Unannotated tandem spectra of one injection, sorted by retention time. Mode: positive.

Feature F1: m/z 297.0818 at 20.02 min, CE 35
ProductMz	I(rel)
279.1946	16
281.0488	100

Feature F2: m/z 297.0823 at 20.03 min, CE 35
ProductMz	I(rel)
279.1749	18
281.0681	100

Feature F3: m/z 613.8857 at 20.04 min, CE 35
ProductMz	I(rel)
356.0373	49
408.1821	43
570.1432	100
573.2071	90
597.2933	46
598.9084	40

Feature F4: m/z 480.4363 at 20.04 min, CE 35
ProductMz	I(rel)
373.0199	45
437.1361	36
461.9632	100
462.8880	96
471.1461	21

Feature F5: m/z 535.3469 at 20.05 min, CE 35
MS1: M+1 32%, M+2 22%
ProductMz	I(rel)
265.0190	5
267.0530	6
268.0231	8
281.1601	13
282.0090	23
298.8071	3
299.7982	4
423.9995	3
519.7301	25
520.3649	100

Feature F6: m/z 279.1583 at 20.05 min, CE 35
ProductMz	I(rel)
148.9645	27
167.0140	11
201.1483	5
204.9109	100
221.1299	5
233.0057	7
236.9536	5
237.7995	12
243.2358	4
261.2313	12

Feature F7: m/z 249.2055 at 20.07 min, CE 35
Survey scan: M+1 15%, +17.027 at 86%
ProductMz	I(rel)
100.8623	7
114.9291	30
116.9669	12
132.9822	2
159.0438	3
172.9686	100
174.9783	11
193.1389	3
204.8956	2
231.0682	18

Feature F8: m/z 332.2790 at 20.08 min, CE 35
ProductMz	I(rel)
213.0099	13
216.9693	17
218.2120	19
250.2197	14
287.2431	56
297.1298	19
313.8206	100
315.1005	24
316.1646	16
318.0159	13

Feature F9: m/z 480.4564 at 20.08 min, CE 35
ProductMz	I(rel)
284.2297	49
301.3539	38
395.2041	21
435.2525	98
440.1350	32
461.9594	87
462.8816	100
465.9595	29

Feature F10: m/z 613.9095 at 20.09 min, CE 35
ProductMz	I(rel)
359.1939	15
484.1247	17
568.2137	75
586.0111	33
586.6180	13
595.6815	100
597.9921	34

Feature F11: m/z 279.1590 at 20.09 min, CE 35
ProductMz	I(rel)
149.0588	44
167.0111	16
203.1851	4
204.1561	6
204.7717	100
221.2416	10
233.0627	11
243.2777	8
251.0545	4
260.7218	17

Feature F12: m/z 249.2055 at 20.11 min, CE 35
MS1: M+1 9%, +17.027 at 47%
ProductMz	I(rel)
101.0399	5
114.8439	32
116.9080	12
132.8521	3
172.9497	100
174.8967	7
193.0917	3
203.0038	2
230.9922	12

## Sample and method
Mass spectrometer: LTQ-FT (Thermo Fisher Scientific)
This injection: blank injection
Project: LC-MS analysis of parsley
